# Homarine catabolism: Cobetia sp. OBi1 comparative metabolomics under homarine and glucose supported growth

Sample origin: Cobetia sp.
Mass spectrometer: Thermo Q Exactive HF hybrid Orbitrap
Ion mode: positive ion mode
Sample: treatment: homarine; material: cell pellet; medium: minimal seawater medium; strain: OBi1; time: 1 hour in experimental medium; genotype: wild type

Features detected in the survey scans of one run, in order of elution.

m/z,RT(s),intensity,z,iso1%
708.497,836,1.2e4,-,-
108.058,836,1.2e4,-,-
147.978,836,1.0e4,-,-
383.945,836,1.0e4,-,-
251.985,836,9.4e3,-,-
215.088,836,9.3e3,-,-
522.033,836,8.8e3,-,-
170.027,836,8.8e3,-,-
212.212,836,8.5e3,-,-
482.406,836,8.3e3,-,-
482.965,837,8.0e4,-,-
481.904,837,2.9e4,-,-
535.507,837,2.6e4,1,47
252.014,837,2.0e4,-,-
254.973,837,1.9e4,-,-
714.949,837,1.7e4,-,-
84.045,837,1.3e4,-,-
262.035,837,1.2e4,-,-
651.000,837,1.2e4,-,-
399.972,837,8.8e3,-,-
170.101,837,8.1e3,-,-
168.123,837,8.0e3,-,-
114.559,838,1.2e4,-,-
369.967,839,1.4e4,-,-
652.499,839,1.1e4,-,-
67.042,839,8.8e3,-,-
124.039,840,4.7e4,-,-
104.107,840,3.3e4,-,-
646.030,840,2.7e4,-,-
231.994,840,2.4e4,-,-
119.084,840,1.0e4,-,-
241.004,840,9.6e3,-,-
301.048,841,4.7e4,-,-
276.965,841,2.3e4,-,-
366.910,841,2.1e4,-,-
279.019,841,1.0e4,-,-
247.166,841,9.5e3,-,-
191.018,841,9.0e3,-,-
93.045,842,1.9e4,-,-
325.999,842,1.2e4,-,-
245.026,844,1.2e4,-,-
126.055,844,9.4e3,-,-
246.021,845,1.4e4,-,-
613.159,845,1.0e4,-,-
76.040,845,8.3e3,-,-
251.992,846,2.1e4,-,-
339.346,846,1.8e4,-,-
404.026,847,2.7e4,-,-
234.186,847,8.1e3,-,-
139.058,849,7.3e4,-,-
223.977,849,2.8e4,-,-
323.057,849,1.6e4,-,-
162.076,849,1.3e4,-,-
746.099,850,1.9e4,-,-
202.997,850,1.8e4,-,-
353.998,850,9.3e3,-,-
217.107,850,8.7e3,-,-
456.027,853,2.1e4,-,-
297.057,854,2.0e4,-,-
248.077,855,4.1e4,-,-
650.985,856,9.2e3,-,-
487.921,857,1.7e4,-,-
602.915,857,1.4e4,-,-
717.909,857,1.1e4,-,-
535.992,857,9.7e3,-,-
214.180,857,9.2e3,-,-
458.025,858,9.8e3,-,-
473.265,858,8.0e3,-,-
215.017,859,1.2e4,-,-
377.882,859,9.7e3,-,-
240.906,859,9.4e3,-,-
420.997,859,8.7e3,-,-
257.933,860,5.1e4,-,-
312.041,860,3.5e4,-,-
191.010,860,1.9e4,-,-
306.004,860,1.8e4,-,-
382.131,860,1.7e4,-,-
372.927,860,1.6e4,-,-
273.907,860,8.9e3,-,-
352.260,860,8.9e3,-,-
172.976,860,8.6e3,-,-
220.916,861,3.0e4,-,-
278.862,861,2.9e4,-,-
176.962,861,2.1e4,-,-
382.837,861,1.9e4,-,-
240.143,861,1.0e4,-,-
338.925,861,9.0e3,-,-
111.081,861,8.9e3,-,-
430.909,861,8.8e3,-,-
183.965,862,8.4e4,-,-
285.964,862,2.1e4,-,-
144.934,862,1.1e4,-,-
322.947,862,9.3e3,-,-
121.029,862,8.1e3,-,-
158.913,864,3.4e4,-,-
165.133,864,2.0e4,-,-
270.148,864,1.4e4,-,-
198.944,864,1.2e4,-,-
264.884,864,9.3e3,-,-
256.166,864,9.2e3,-,-
166.015,865,3.0e4,-,-
310.959,865,2.5e4,-,-
284.870,865,1.6e4,-,-
193.134,865,1.0e4,-,-
428.037,865,9.8e3,-,-
134.118,865,8.8e3,-,-
240.957,866,1.6e4,-,-
340.865,866,1.1e4,-,-
357.099,868,9.7e3,-,-
373.950,868,8.6e3,-,-
447.347,868,8.5e3,-,-
318.893,868,8.3e3,-,-
224.979,869,2.6e4,-,-
223.945,869,1.3e4,-,-
278.988,869,1.1e4,-,-
156.981,869,1.1e4,-,-
274.033,869,1.0e4,-,-
239.923,869,9.1e3,-,-
157.074,870,4.3e4,-,-
119.082,870,3.4e4,-,-
180.895,870,2.7e4,-,-
93.045,870,1.9e4,-,-
198.008,870,1.8e4,-,-
284.197,870,1.7e4,-,-
398.937,870,1.2e4,-,-
300.970,870,1.0e4,-,-
310.009,871,1.4e4,-,-
354.051,871,8.1e3,-,-
256.264,873,8.6e3,-,-
99.092,873,8.4e3,-,-
143.049,873,8.2e3,-,-
498.856,874,1.2e4,-,-
269.035,875,2.8e4,-,-
160.108,875,1.2e4,-,-
162.076,876,6.9e4,-,-
159.077,876,5.7e4,-,-
354.099,876,3.6e4,-,-
286.114,876,1.2e4,-,-
247.166,876,9.0e3,-,-
302.073,876,8.7e3,-,-
292.043,877,1.3e4,-,-
204.913,879,1.8e4,-,-
502.002,879,9.3e3,-,-
126.055,880,8.1e3,-,-
141.074,882,4.3e4,-,-
181.011,882,1.7e4,-,-
180.088,882,1.1e4,-,-
718.279,882,9.0e3,-,-
196.108,884,8.6e4,-,-
166.917,884,8.0e3,-,-
190.108,885,4.1e4,-,-
444.032,888,5.1e4,1,13
466.014,889,1.1e4,-,-
178.058,889,8.2e3,-,-
306.076,890,8.5e4,1,11
730.244,890,6.0e4,1,34
328.058,890,2.8e4,-,-
752.226,890,1.8e4,-,-
111.069,890,1.1e4,-,-
179.035,890,9.6e3,-,-
93.045,892,1.9e4,-,-
140.059,893,1.4e4,-,-
171.138,893,7.9e3,-,-
144.066,894,4.4e4,-,-
291.069,894,1.5e4,-,-
142.080,894,1.5e4,-,-
420.878,894,8.6e3,-,-
158.118,897,8.4e3,-,-
373.950,897,7.9e3,-,-
102.034,898,8.6e3,-,-
96.056,900,5.7e4,-,-
85.052,900,2.4e4,-,-
106.066,900,1.4e4,-,-
137.057,900,1.3e4,-,-
120.081,900,1.3e4,-,-
97.051,900,1.3e4,-,-
324.077,900,1.0e4,-,-
134.097,900,9.9e3,-,-
85.040,900,9.1e3,-,-
148.112,900,8.1e3,-,-
73.085,900,8.1e3,-,-
120.056,902,2.9e4,-,-
144.081,902,1.2e4,-,-
216.095,902,9.0e3,-,-
432.239,902,8.5e3,-,-
126.078,902,8.1e3,-,-
71.050,903,9.0e3,-,-
107.046,904,9.7e3,-,-
179.064,904,8.3e3,-,-
159.077,905,8.8e4,-,-
141.074,905,8.3e4,-,-
124.100,905,2.6e4,-,-
142.080,905,2.2e4,-,-
145.097,905,1.1e4,-,-
186.186,905,8.8e3,-,-
483.992,907,9.2e3,-,-
203.007,907,8.3e3,-,-
473.265,907,7.9e3,-,-
298.903,907,7.9e3,-,-
197.009,909,8.7e3,-,-
242.908,910,8.8e3,-,-
250.051,911,9.3e3,-,-
159.077,913,7.4e4,-,-
141.074,913,6.1e4,-,-
99.067,913,8.9e3,-,-
121.029,914,8.3e3,-,-
286.249,915,1.2e4,-,-
456.884,919,9.3e3,-,-
184.920,921,8.3e3,-,-
240.919,922,1.1e4,-,-
224.909,922,7.8e3,-,-
254.148,923,8.2e4,1,12
138.066,923,1.6e4,-,-
492.324,923,8.6e3,-,-
447.347,923,8.1e3,-,-
160.902,923,7.8e3,-,-
122.072,924,8.1e4,-,-
270.129,924,1.0e4,-,-
261.121,924,1.0e4,-,-
406.146,924,9.1e3,-,-
86.097,925,4.3e4,-,-
276.130,925,2.9e4,-,-
169.134,925,1.7e4,-,-
184.145,925,1.3e4,-,-
716.264,926,1.5e4,-,-
405.010,926,1.4e4,-,-
183.161,926,1.1e4,-,-
598.069,927,8.2e4,1,20
603.025,927,3.5e4,-,-
625.006,927,1.7e4,-,-
103.123,927,8.0e3,-,-
137.071,930,1.0e4,-,-
323.057,930,8.9e3,-,-
104.037,930,7.9e3,-,-
148.061,931,8.4e4,-,-
124.100,931,7.6e4,-,-
153.090,931,6.1e4,-,-
286.114,931,6.0e4,-,-
117.114,931,6.0e4,-,-
139.052,931,5.8e4,-,-
98.061,931,5.4e4,-,-
142.080,931,5.3e4,-,-
112.087,931,4.6e4,-,-
133.028,931,3.7e4,-,-
262.888,931,3.6e4,-,-
291.069,931,3.1e4,-,-
155.087,931,2.4e4,-,-
252.977,931,2.2e4,-,-
215.081,931,2.2e4,-,-
248.022,931,2.2e4,-,-
180.088,931,2.1e4,-,-
257.933,931,2.0e4,-,-
99.067,931,1.6e4,-,-
547.165,931,1.4e4,-,-
278.862,931,1.4e4,-,-
93.058,931,1.4e4,-,-
61.062,931,1.2e4,-,-
340.084,931,1.2e4,-,-
145.097,931,1.2e4,-,-
99.092,931,1.2e4,-,-
270.148,931,1.1e4,-,-
126.103,931,1.0e4,-,-
202.180,931,1.0e4,-,-
314.146,931,9.3e3,-,-
227.438,931,8.7e3,-,-
170.101,931,8.7e3,-,-
310.045,931,8.7e3,-,-
166.098,931,7.8e3,-,-
119.061,932,1.9e4,-,-
136.087,932,1.2e4,-,-
97.085,932,8.2e3,-,-
85.040,932,7.9e3,-,-
525.184,933,3.2e4,1,25
144.048,934,1.2e4,-,-
416.862,934,9.6e3,-,-
203.934,934,8.2e3,-,-
505.988,935,1.2e4,-,-
265.112,937,8.5e4,1,14
138.066,937,1.7e4,-,-
383.400,937,1.0e4,-,-
197.009,937,8.2e3,-,-
248.098,939,6.3e4,-,-
162.907,939,1.7e4,-,-
267.130,939,1.2e4,-,-
227.120,940,1.8e4,-,-
242.091,940,1.2e4,-,-
143.049,940,8.7e3,-,-
75.092,941,3.1e4,-,-
169.097,942,1.0e4,-,-
186.124,943,7.8e4,1,14
187.108,943,5.1e4,-,-
124.076,943,1.8e4,-,-
156.113,943,1.6e4,-,-
141.102,943,1.5e4,-,-
248.124,943,1.3e4,-,-
205.132,943,1.3e4,-,-
266.097,943,9.0e3,-,-
230.140,943,8.2e3,-,-
101.060,944,7.9e3,-,-
288.091,946,1.2e4,-,-
447.347,952,8.0e3,-,-
338.885,953,8.4e3,-,-
262.888,957,3.2e4,-,-
136.076,957,9.6e3,-,-
72.045,957,9.3e3,-,-
247.166,957,9.0e3,-,-
142.080,958,9.0e4,-,-
286.114,958,8.1e4,-,-
139.052,958,8.0e4,-,-
153.090,958,7.9e4,-,-
80.050,958,7.3e4,-,-
112.087,958,7.1e4,-,-
60.058,958,6.4e4,1,11
116.071,958,6.2e4,-,-
96.056,958,6.2e4,-,-
136.062,958,6.1e4,-,-
98.061,958,5.5e4,-,-
368.099,958,5.5e4,-,-
117.114,958,5.4e4,-,-
291.069,958,5.4e4,-,-
61.049,958,5.2e4,-,-
176.140,958,4.7e4,-,-
130.050,958,4.6e4,-,-
102.067,958,4.5e4,-,-
119.061,958,3.9e4,-,-
84.045,958,3.9e4,-,-
69.045,958,3.3e4,-,-
155.087,958,2.8e4,-,-
120.056,958,2.7e4,-,-
117.066,958,2.7e4,-,-
111.067,958,2.6e4,-,-
244.024,958,2.5e4,-,-
144.138,958,2.5e4,-,-
85.051,958,2.3e4,-,-
126.103,958,2.1e4,-,-
99.067,958,2.1e4,-,-
165.133,958,2.0e4,-,-
80.948,958,1.9e4,-,-
166.015,958,1.9e4,-,-
117.103,958,1.9e4,-,-
106.066,958,1.8e4,-,-
91.042,958,1.8e4,-,-
136.087,958,1.8e4,-,-
104.107,958,1.7e4,-,-
145.097,958,1.7e4,-,-
260.002,958,1.6e4,-,-
85.040,958,1.6e4,-,-
217.089,958,1.4e4,-,-
93.074,958,1.3e4,-,-
60.067,958,1.3e4,-,-
152.082,958,1.3e4,-,-
132.077,958,1.2e4,-,-
97.085,958,1.2e4,-,-
137.071,958,1.2e4,-,-
136.022,958,1.1e4,-,-
152.092,958,9.7e3,-,-
126.078,958,8.7e3,-,-
158.118,958,8.2e3,-,-
158.097,958,7.9e3,-,-
134.097,959,1.1e4,-,-
103.051,959,9.0e3,-,-
202.180,959,8.3e3,-,-
82.066,959,8.0e3,-,-
156.138,960,9.8e3,-,-
133.097,963,5.4e4,-,-
114.559,964,8.1e3,-,-
275.278,964,7.9e3,-,-
144.081,965,1.1e4,-,-
148.112,965,1.0e4,-,-
179.064,966,8.6e3,-,-
475.894,966,8.4e3,-,-
138.969,967,8.6e3,-,-
139.087,968,1.2e4,-,-
79.990,969,9.2e3,-,-
432.239,969,8.3e3,-,-
136.950,969,7.9e3,-,-
184.889,971,1.2e4,-,-
474.894,973,2.7e4,-,-
469.939,973,1.7e4,-,-
401.888,973,1.5e4,-,-
478.866,974,1.6e4,-,-
273.254,974,7.9e3,-,-
240.143,975,8.6e3,-,-
447.347,975,8.6e3,-,-
260.151,975,7.8e3,-,-
157.029,976,9.1e3,-,-
126.055,981,8.6e3,-,-
391.961,982,2.6e4,-,-
138.066,982,1.6e4,-,-
136.076,982,9.0e3,-,-
155.087,983,3.6e4,-,-
223.945,983,1.1e4,-,-
166.098,983,1.0e4,-,-
141.047,983,1.0e4,-,-
214.180,983,8.5e3,-,-
102.034,983,8.3e3,-,-
152.949,984,8.4e3,-,-
153.090,986,8.7e4,-,-
286.114,986,7.8e4,-,-
142.080,986,7.8e4,-,-
